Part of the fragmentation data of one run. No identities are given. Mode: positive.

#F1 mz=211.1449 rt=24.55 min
122.9384 100
129.0672 100
103.0519 80
123.0776 61
167.0745 51
106.0714 50
105.0729 47
100.9274 44
107.0794 43
122.0967 42
139.0541 42
118.9195 41
148.1012 41
131.9316 40
109.0967 40
134.0898 37
123.0422 36
143.0545 31
134.8908 29
121.1039 29
137.0946 28
120.9808 24
160.1073 24
119.0894 24
142.8171 24
165.0592 23
134.0642 22
120.9529 21
147.0150 20
121.0605 19
136.9206 18
106.9517 18
183.0846 18
134.1336 18
136.9435 17
146.9863 17

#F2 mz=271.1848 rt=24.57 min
121.0988 100
109.0988 79
152.9027 75
111.0453 54
107.0840 52
125.0954 51
172.9580 51
134.0935 48
129.0720 47
144.0889 40
119.0824 39
123.0770 36
133.0959 35
105.0673 34
101.0601 34
212.1090 32
135.0746 32
161.1030 29
122.0478 28
100.9324 27
137.9624 26
137.0848 26
141.0081 25
149.0854 25
109.0615 24
108.0889 22
143.0829 21
188.9654 21
130.0689 21
134.8918 21
177.0880 21
158.9790 19
145.0791 19
131.0879 18
168.9486 17
111.0923 17

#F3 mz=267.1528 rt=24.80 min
121.1050 100
131.0898 87
133.1024 78
107.0826 77
138.0892 54
109.0684 51
106.0770 48
109.0952 46
119.0763 41
133.9020 41
172.0948 40
123.0755 40
120.9477 39
149.1156 38
134.8910 38
112.0794 37
107.9072 37
110.9934 36
113.0541 35
122.9685 34
165.0480 34
152.8980 34
136.0723 32
145.0988 30
119.0077 30
171.0087 29
106.9698 28
163.0781 28
121.0675 28
105.0722 27
116.9933 27
143.0872 26
119.9213 26
108.0868 26
157.1029 25
105.0402 24

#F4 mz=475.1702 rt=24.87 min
283.1198 100
311.1489 62
312.1537 51
284.1261 39
299.1163 26
313.1577 18
447.1814 16
377.1293 14
349.0916 11
331.0896 10
300.1255 8
255.0930 7
404.1480 6
332.0934 5
269.1095 5
296.1296 5
285.1238 5
313.2200 5
448.1890 5
301.0643 5
298.1327 5
314.1678 4
180.1009 4
348.0836 4
282.1087 4
303.1540 4
213.1269 4
283.2635 4
378.1403 4
147.1072 4
449.1545 4
167.0981 3
169.0962 3
257.0959 3
105.0689 3
347.0825 3

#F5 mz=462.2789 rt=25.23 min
239.1758 100
157.0992 85
105.0731 84
135.0729 72
131.0880 64
154.9449 57
255.1577 56
109.1002 55
312.1394 52
216.1019 51
218.9885 51
236.8588 49
257.1071 49
186.0963 48
163.0657 48
145.0875 47
255.2016 46
159.1185 45
139.9888 43
296.2419 43
336.2412 43
317.1583 42
121.0568 40
311.1170 40
245.0080 37
295.0904 36
207.0148 36
323.2272 35
285.1922 34
123.0457 33
137.1092 33
161.1224 33
154.9752 33
291.1703 33
307.1917 31
126.0222 30

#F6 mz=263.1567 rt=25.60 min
153.0718 100
152.0597 87
181.0648 63
121.0881 40
105.0689 27
107.0473 22
178.0568 22
116.9699 21
143.0710 21
117.0684 21
130.0291 20
129.0694 19
120.9137 18
159.0779 17
109.0626 16
151.0514 16
134.0958 15
100.9348 15
122.0693 15
130.9922 15
108.0658 14
133.1075 13
105.0288 12
120.9500 11
130.0670 11
139.0379 10
129.9142 10
132.0721 10
131.0828 10
193.0294 8
134.9820 8
110.0988 8
164.0398 8
179.0579 8
182.0788 8
143.0317 7

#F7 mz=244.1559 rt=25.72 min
120.9475 100
105.0709 94
107.0806 72
151.1069 54
117.0692 47
119.0854 42
170.0175 36
172.1101 31
114.0629 31
123.1106 29
107.0505 28
128.0658 28
109.0683 27
106.0773 23
145.0988 23
123.0791 22
134.9795 19
144.9402 19
165.0658 17
152.1137 17
106.9421 17
112.9687 17
144.9163 15
159.1065 15
111.0419 15
120.0956 15
135.1042 15
103.0530 14
145.9519 14
184.0604 14
133.0945 13
139.0741 13
110.1084 13
129.0840 12
104.9555 12
129.0673 12

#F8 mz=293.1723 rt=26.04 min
105.0698 100
152.9050 86
106.0269 84
112.9807 74
123.0785 69
107.0823 69
136.9260 67
125.0975 63
129.0643 55
121.0631 52
124.0742 51
132.8971 48
109.0659 47
147.1112 44
118.0057 41
108.0880 40
158.1080 39
126.9202 36
121.0250 36
148.9094 35
119.0872 33
145.0965 33
144.0915 30
138.1016 29
113.1225 28
110.1010 28
156.9131 28
118.9153 26
150.0630 26
192.1498 26
101.0616 25
177.9999 25
107.0379 24
113.1022 23
133.0727 23
181.1259 23

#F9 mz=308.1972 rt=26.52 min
196.1296 100
129.0731 33
113.0678 28
150.9066 26
109.0683 25
123.0484 23
153.0535 21
162.1013 21
232.1151 20
107.0847 19
123.0782 19
168.1314 19
278.1509 16
156.1141 16
162.9379 16
168.1523 15
119.0765 14
121.0920 14
123.1207 13
133.0980 13
216.1115 12
130.9964 12
130.8672 12
192.0488 12
161.0521 11
137.0978 11
125.0495 11
158.1049 11
200.9178 11
143.0933 11
135.0997 10
227.1321 10
184.1210 10
193.1861 10
109.9819 10
113.1260 9

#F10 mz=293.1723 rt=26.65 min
105.0292 100
123.0768 94
105.0718 73
107.0831 71
119.0861 62
158.0658 59
152.9018 49
175.9186 46
174.0976 44
109.0553 44
125.8900 42
176.1359 41
148.9416 41
112.9603 39
179.0733 39
135.0717 35
102.8808 35
147.0834 32
129.9479 29
127.0334 29
101.0603 28
114.9625 26
223.1015 26
111.0429 25
172.9430 24
231.2093 24
106.0287 23
136.9023 23
130.9241 21
287.0508 21
121.0816 21
100.9189 21
122.9697 20
159.1148 20
132.0959 19
123.0508 19

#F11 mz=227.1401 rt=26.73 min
100.9316 100
144.9562 92
108.9848 65
100.9566 61
101.1177 29
105.0717 25
147.0501 23
123.0797 22
100.0482 21
168.0898 19
100.1118 19
120.9861 18
107.0826 17
110.0674 17
108.9166 15
109.0665 15
120.9503 14
105.1055 14
197.0504 14
100.9854 13
120.0876 13
134.8930 13
130.0611 13
172.9539 13
102.9365 13
213.9931 12
145.0824 12
147.0810 12
136.8653 12
102.9544 11
138.9536 10
142.0662 10
116.9754 10
140.9559 10
115.0266 9
103.0305 9

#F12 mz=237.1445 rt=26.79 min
105.0689 100
123.0813 67
102.0169 58
115.0554 56
148.0855 50
130.0282 48
117.0694 47
105.0294 44
135.0486 36
127.0056 35
222.0546 34
115.0778 33
101.9777 32
107.0810 32
145.0587 31
116.0565 30
104.9742 30
145.0888 28
114.9577 27
120.9482 26
101.0130 26
104.0623 26
117.0067 24
172.9517 24
104.0266 23
119.0787 23
118.9214 23
193.0672 22
135.0905 21
147.0732 21
136.0847 21
124.0840 21
108.0476 20
101.0363 20
119.0040 20
141.0608 20

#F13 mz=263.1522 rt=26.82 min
153.0697 100
181.0674 54
152.0564 51
105.0731 44
210.0513 29
118.0774 29
162.8973 26
151.0488 25
112.8778 22
210.0772 22
158.9143 21
118.9172 20
131.0829 19
114.0345 19
126.0514 18
128.0571 18
136.9393 18
129.9075 17
150.0415 17
124.0811 16
152.1681 16
161.0316 15
105.0117 14
196.9678 14
107.0404 14
144.9521 13
132.0869 13
109.9708 13
117.0637 13
146.9539 12
116.9762 12
133.9100 12
111.0384 12
182.0585 12
179.8420 11
134.0947 11

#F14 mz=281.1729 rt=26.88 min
107.0847 100
123.0756 65
109.1018 57
105.0684 46
117.0334 44
119.0934 40
148.9034 30
153.9079 29
118.9169 24
121.0849 24
107.0450 24
107.1197 21
154.9843 21
110.9464 21
162.9078 20
109.0683 19
118.9408 18
195.9887 18
168.0728 17
174.9655 17
136.9396 16
117.0684 16
106.0670 15
146.1070 15
119.1221 15
159.9964 15
120.9678 15
239.0784 15
151.0318 14
118.9994 13
113.0506 13
188.1018 13
104.9917 12
131.0937 12
186.0555 12
111.0760 11

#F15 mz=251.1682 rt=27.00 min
121.0995 100
136.1011 86
134.8932 76
119.0848 75
109.0974 57
120.0876 47
137.0595 47
134.1010 47
105.0654 46
136.0693 42
131.0823 42
117.0732 41
107.0538 39
118.0682 39
121.0677 39
107.0836 39
116.9930 39
162.0867 36
118.0936 35
161.1189 35
140.1038 33
122.1092 33
115.0465 32
143.0651 30
108.0792 30
165.1261 28
130.9389 26
123.1017 26
208.0985 26
129.9332 26
133.9335 24
131.1084 24
180.9546 24
197.0685 23
208.1331 22
111.0421 22

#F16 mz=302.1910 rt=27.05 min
107.0832 100
105.0681 90
159.1143 84
119.0823 73
121.0962 69
109.0636 67
223.0686 57
154.0714 50
109.1027 49
157.8748 47
101.0167 46
141.0777 42
214.1274 40
220.0862 38
152.9219 37
117.0683 36
146.0975 35
173.0970 34
119.1062 33
145.0169 32
111.0351 31
134.0904 31
285.7832 28
101.0358 27
120.9943 26
135.0688 26
123.0392 26
164.0803 26
123.0765 26
198.8393 26
162.1141 25
111.0533 24
120.0814 24
159.0241 24
122.0685 24
158.9215 22

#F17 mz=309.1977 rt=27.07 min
112.0649 100
145.1038 80
165.0681 79
103.0069 69
266.0847 69
149.0951 66
111.0788 65
158.1074 59
174.0868 57
118.9230 51
229.1707 51
172.9254 50
161.1042 50
109.0670 46
156.8921 45
107.0886 45
189.0424 44
144.0837 43
146.0261 39
113.9657 38
135.8729 37
119.0867 37
111.0400 36
116.8687 35
123.1235 33
140.1398 33
116.9738 33
148.9735 32
205.0184 30
175.1025 30
123.8921 30
149.1225 30
136.9273 29
125.0596 28
134.0919 27
186.0999 27

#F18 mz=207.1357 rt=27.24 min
103.0536 100
123.0758 82
105.0346 72
116.9878 62
105.0668 59
102.9966 49
130.0704 49
104.0578 46
127.0528 31
119.0842 29
102.0385 23
133.0317 21
121.0713 20
161.0648 20
107.0416 19
111.9822 19
100.9219 19
130.0207 18
145.0275 18
192.1275 18
108.0560 15
145.0895 15
101.0100 15
131.0648 14
100.0334 13
136.0834 12
144.0500 12
132.0773 11
101.0288 11
103.1069 11
161.0999 11
132.1090 10
136.1147 10
100.9469 9
107.0661 8
109.0745 8

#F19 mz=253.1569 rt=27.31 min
172.9556 100
144.9608 97
119.0837 50
123.0753 45
124.0851 39
105.0710 38
105.0281 29
103.0570 22
135.0770 21
156.0794 20
161.1020 19
107.0890 19
170.0864 18
115.0478 17
145.1019 17
121.0729 16
111.0415 16
119.0416 16
118.9140 15
109.9657 15
109.0939 14
181.0639 14
120.0912 14
143.0807 14
116.9975 13
159.0728 13
107.1245 13
111.0818 12
147.0703 12
146.0694 12
108.9819 12
134.9627 11
125.0814 11
189.0877 11
149.0794 11
197.0159 11

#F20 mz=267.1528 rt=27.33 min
152.8995 100
134.0953 87
163.1132 78
137.0947 77
116.9974 73
135.0812 64
109.0658 64
146.0894 64
129.0672 61
111.0436 61
147.0801 58
101.9747 57
130.0730 56
121.0770 54
103.0512 49
100.9685 48
100.9350 47
117.0381 46
149.0929 46
112.9883 45
143.0757 44
122.9609 44
140.9812 43
179.0995 39
178.1176 39
145.0812 39
221.1051 38
123.0846 38
141.0736 38
121.1048 37
134.9576 37
119.0898 36
149.0253 35
136.1085 32
146.1209 31
132.9057 31

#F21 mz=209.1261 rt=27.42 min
134.8981 100
103.0040 97
105.0645 70
105.0381 60
120.0780 56
132.0762 49
162.0973 46
121.0692 43
154.0602 42
107.0823 41
118.0685 40
123.1003 37
154.0328 36
136.0684 34
167.0631 33
134.9881 33
118.9186 32
106.0756 32
116.9908 32
174.0998 28
117.0623 27
107.1276 27
147.0979 27
151.9559 27
105.1024 24
111.0410 22
136.0960 22
122.1019 21
179.0806 21
109.0769 20
155.0132 20
107.0443 19
184.1083 18
118.9417 16
191.9960 16
124.0789 16

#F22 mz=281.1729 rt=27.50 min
105.0714 100
116.9723 91
174.1152 70
123.0730 69
109.0927 66
136.9263 56
181.0757 53
114.0472 52
140.9579 51
108.0580 50
119.0446 49
161.0931 48
163.0103 48
139.0293 45
159.9097 44
127.0737 40
150.1262 40
104.0533 37
160.1110 36
206.0596 36
137.0920 34
181.0296 33
131.0879 32
124.0572 31
151.0644 30
120.9479 29
177.1217 28
133.0660 28
132.8977 28
167.0649 28
109.9118 26
106.0685 26
181.1743 25
149.1027 25
109.9712 25
128.0645 25

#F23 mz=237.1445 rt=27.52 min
105.0729 100
129.0673 91
123.0826 89
119.0875 74
114.9796 68
131.0845 68
145.0831 62
124.0879 56
115.0018 56
100.9546 54
120.9501 54
103.0554 54
112.0706 52
106.0731 49
122.0911 49
109.0584 45
111.0791 45
139.0532 43
135.0663 41
133.1065 39
124.9765 36
102.0421 35
115.0520 34
102.9457 33
136.0882 32
108.0221 32
104.8997 32
167.0640 31
109.1053 29
133.0557 29
122.0638 29
117.0762 24
153.1091 23
107.0901 23
138.1084 20
225.1563 20

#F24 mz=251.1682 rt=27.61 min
142.0795 100
128.0599 90
123.0765 87
109.1057 76
119.0904 64
154.0652 62
107.0914 59
145.0836 58
116.9898 58
121.0983 57
194.0712 49
105.0703 48
133.0957 45
133.9049 44
134.0946 41
150.0534 39
120.9516 39
103.0574 36
134.8877 36
115.0616 35
108.0582 33
119.0449 32
175.0893 32
117.9943 32
104.9700 31
135.0765 31
133.9464 31
165.0800 30
109.0638 30
132.0535 29
110.0672 29
121.0677 27
135.1180 27
181.0376 25
193.0732 25
102.0391 25

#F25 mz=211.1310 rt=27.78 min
109.0669 100
108.9599 91
100.9324 77
123.0868 63
134.8963 60
116.0575 55
127.0723 53
142.0752 52
131.0784 47
104.9533 46
141.0707 45
117.0686 42
132.8940 38
131.9314 38
165.0669 37
124.0493 37
140.0554 37
109.1438 36
108.0855 36
184.1041 34
154.0682 31
179.0428 31
120.9501 28
168.0595 28
124.0676 27
156.0876 26
123.9508 26
200.0089 25
128.0580 25
105.0783 24
131.1119 23
152.0640 23
117.0997 22
139.0539 21
152.0873 20
182.0934 19

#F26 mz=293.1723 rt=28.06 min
123.0818 100
136.9297 84
144.0878 76
152.9029 75
105.0728 65
118.9189 57
133.0997 55
109.0592 53
111.0520 50
135.0870 48
106.0349 48
174.0880 46
100.9875 45
129.9614 44
121.0682 41
144.9198 41
186.1056 40
135.0072 38
184.0854 35
124.9789 33
176.9399 32
119.0827 32
101.0586 30
132.0992 26
188.9077 25
124.0865 24
106.9877 23
186.0578 23
108.0747 21
146.9123 21
135.0301 21
156.0995 20
109.0969 19
123.1227 18
175.9222 18
169.0088 18

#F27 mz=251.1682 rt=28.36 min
119.0842 100
105.0679 99
123.0778 78
117.0710 66
107.0849 55
116.9948 55
135.0779 45
131.0797 31
128.0629 29
111.0685 29
113.9599 25
134.8909 23
122.0664 20
150.0233 20
109.0683 20
147.1173 20
121.0983 18
147.0792 18
119.0094 17
105.0296 16
143.0843 16
106.0763 16
119.1348 16
124.0575 16
136.0936 15
115.0555 14
159.1190 14
161.0875 14
125.0866 14
137.0978 14
132.0621 14
142.0797 13
119.0404 13
133.1044 13
116.0616 12
101.0536 12

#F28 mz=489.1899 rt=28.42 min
283.1166 100
299.1132 76
311.1490 70
284.1201 50
312.1549 39
461.1994 35
255.1207 25
313.1638 22
377.1224 21
199.9435 17
462.1893 15
293.1416 14
173.0960 14
349.0966 14
149.0940 14
124.0499 14
176.0801 12
345.1508 11
296.1337 11
135.1087 10
327.1343 10
376.0940 10
195.0777 10
136.0751 9
414.1458 9
184.9144 9
266.9695 8
309.7160 8
350.1536 8
187.8596 7
397.2903 7
299.2114 7
278.1105 7
240.1053 6
199.9948 6
282.1152 6

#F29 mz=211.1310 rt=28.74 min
109.0685 100
137.0304 76
129.0684 67
131.9292 59
134.8910 55
106.0764 53
172.9511 45
157.1034 38
100.9316 37
123.0816 37
140.0567 35
119.0783 34
172.9854 32
175.9546 32
113.0735 32
113.0584 31
108.9372 30
116.9927 27
167.0728 25
118.9677 23
168.0332 23
118.0621 23
122.0767 21
116.0404 21
173.8554 21
134.9338 21
119.9657 20
105.0622 20
109.9731 20
108.0877 19
104.9620 19
131.9668 19
117.0775 18
125.0635 17
124.9647 16
137.0700 15

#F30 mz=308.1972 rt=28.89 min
196.1342 100
111.0859 81
139.0749 77
170.1037 70
105.0718 66
135.0811 56
135.1089 54
109.0963 49
123.0788 45
116.0762 43
162.0924 36
180.0977 36
208.8489 35
121.0988 35
131.0151 33
177.0414 32
189.8636 32
162.1273 31
149.0355 30
170.1337 29
203.0302 27
172.9362 27
182.0822 27
119.0903 27
149.9519 27
134.0918 26
123.1108 26
142.0819 25
263.1121 25
162.0615 25
120.9704 23
120.9434 23
147.0459 23
123.0524 23
138.9853 22
164.8728 21

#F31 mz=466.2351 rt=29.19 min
120.0808 100
152.0682 10
194.0783 10
194.1169 6
153.0725 5
265.7667 4
196.2126 4
121.0801 4
111.0630 4
235.0533 4
198.9012 3
350.1265 3
341.1725 3
271.1512 3
134.0589 3
134.1166 3
332.0963 3
122.0919 3
111.0957 3
265.0082 3
161.1335 3
232.0870 3
319.0592 2
248.8450 2
272.1686 2
251.1107 2
210.0673 2
251.1445 2
123.0729 2
194.1515 2
255.1646 2
335.0318 2
156.0808 2
166.0800 2

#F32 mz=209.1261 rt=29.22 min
105.0651 100
106.0618 48
119.0844 47
119.9740 47
121.0943 43
181.0919 42
120.9648 34
127.0497 29
108.0483 28
167.0602 28
109.9198 28
125.0157 26
105.0006 25
115.0589 25
120.0085 24
132.9976 24
181.1216 22
109.0550 20
136.0016 18
139.0393 18
138.8886 17
116.0569 17
111.8815 17
115.0827 16
136.0385 16
143.0560 15
118.9352 15
116.9824 15
121.1304 14
106.9763 14
141.0644 14
134.8871 14
109.9401 14
196.0993 13
117.0626 13
114.9980 13

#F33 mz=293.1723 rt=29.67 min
123.0778 100
136.9232 69
121.0947 69
125.0572 59
119.0840 59
111.0790 55
113.9605 53
103.0478 49
163.1099 47
169.0677 46
133.1043 45
125.1097 43
179.0593 41
150.1327 34
132.9416 34
138.1065 31
148.9164 30
115.0344 30
145.0601 29
144.0824 27
129.0867 26
111.0431 26
117.8658 26
140.9144 25
120.9495 25
138.9996 24
190.1027 23
163.0007 21
144.9293 21
131.0788 20
134.0726 20
109.0971 19
174.9936 19
109.0532 19
124.9897 19
163.1417 18

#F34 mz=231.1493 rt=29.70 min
146.9583 100
146.0995 59
107.9315 53
100.9388 51
201.1069 48
104.0476 47
162.0967 44
132.0797 43
111.0760 40
104.9603 39
148.9034 36
148.9531 35
133.0711 34
118.0669 33
134.8890 33
145.9017 32
103.0532 30
109.1039 30
170.0650 26
202.1001 25
160.1049 25
105.0433 24
117.0556 24
142.0703 20
130.0675 20
132.8980 20
121.0842 18
128.9959 18
185.0584 17
101.9333 16
145.0651 16
133.9052 15
137.0540 15
147.0118 15
158.0937 15
172.9572 14

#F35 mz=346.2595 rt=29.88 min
236.2311 100
139.0715 80
121.0999 67
156.9712 67
109.0983 63
122.9693 59
174.9515 58
172.9666 55
123.1185 54
141.9535 53
176.9431 51
112.1064 46
135.0333 45
144.9869 45
133.1039 44
236.2774 41
123.0671 41
211.0244 39
145.1006 38
181.0542 36
106.9743 35
135.1180 34
146.0987 33
196.0139 32
134.0875 31
156.8636 30
150.9270 29
220.0329 29
138.9686 27
166.9837 26
271.1229 26
188.8809 26
137.0970 25
136.0857 25
186.8925 25
106.0715 24

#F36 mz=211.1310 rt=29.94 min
140.0506 100
131.9266 82
109.0743 55
138.0805 48
134.8885 44
196.0565 39
140.0872 31
111.0780 25
127.9608 22
128.0603 22
123.0794 20
103.0594 20
137.0663 17
110.0740 17
136.9425 17
138.1205 16
138.1513 15
110.1082 13
127.9841 12
134.1650 12
159.0807 10
109.9700 10
107.0534 10
124.8980 8
118.9873 8
151.8837 8
103.1096 7
151.9112 7
136.9841 7
120.9252 7
110.9690 6

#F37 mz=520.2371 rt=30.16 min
466.2026 100
420.2022 41
422.2064 37
467.2101 32
502.2178 24
418.1786 19
484.2142 18
464.1960 18
421.2039 16
405.1678 15
404.1656 13
468.2051 12
407.1613 12
253.1929 11
409.1869 10
423.2161 10
362.1441 10
465.1909 10
333.1236 10
438.2105 9
419.1928 9
416.1665 9
502.2760 9
307.1110 9
361.1628 9
196.0446 8
335.1372 8
315.1159 8
359.1465 7
306.1064 7
417.1911 7
334.1357 7
402.1469 7
448.1871 6
281.0901 6
391.1769 6

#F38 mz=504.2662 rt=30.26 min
504.2661 100
486.2536 96
468.2381 41
450.2370 36
487.2542 33
424.2453 29
436.2365 22
422.2341 19
375.1884 12
407.2527 11
487.3377 11
319.2410 11
406.2454 9
451.2188 9
425.2525 9
452.2274 7
376.1359 7
321.2000 6
250.0740 6
408.2527 6
367.7906 6
109.0545 6
411.2033 6
249.1545 6
488.2697 5
180.0059 5
213.1549 4
404.2453 4
247.1885 4
451.3821 4
410.2683 4
368.0732 4
380.1705 4
486.4661 4
326.0326 4
489.2825 4

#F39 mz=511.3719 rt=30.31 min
227.1725 100
337.2498 95
213.1686 91
209.1372 79
412.2868 74
319.2505 57
158.0752 57
117.0678 51
187.1115 48
133.0982 46
109.1004 41
489.1872 38
201.1678 37
105.0717 37
275.1215 35
107.0829 35
157.1047 32
320.2455 32
217.1996 31
225.1487 29
249.0713 29
118.0070 29
434.2189 29
145.1004 29
123.0527 27
239.1355 26
253.1864 26
342.1314 26
341.7470 26
195.1153 26
451.2425 26
240.1891 24
277.2111 23
422.1935 23
197.1274 22
413.2774 22

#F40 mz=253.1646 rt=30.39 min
172.9552 100
144.9607 70
105.0735 37
119.0864 23
108.0532 17
116.9923 13
109.1002 13
130.0684 13
159.0860 11
129.0681 11
137.0948 10
109.0654 10
103.0503 10
122.0758 9
158.1018 9
117.0709 9
121.0964 9
103.0062 8
123.1131 8
100.9362 8
107.0881 8
144.0901 8
120.0876 8
162.0260 7
133.1006 7
113.9795 7
123.0780 6
195.1126 6
127.0484 6
155.0201 6
105.0315 6
112.0903 6
130.0945 6
146.0734 5
145.1212 5
118.9229 5

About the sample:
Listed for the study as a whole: rat, mouse
Acquired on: 6530 QTOF/MS
Preparation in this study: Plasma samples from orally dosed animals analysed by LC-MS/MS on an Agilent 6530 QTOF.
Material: plasma
Time: 1 h
Data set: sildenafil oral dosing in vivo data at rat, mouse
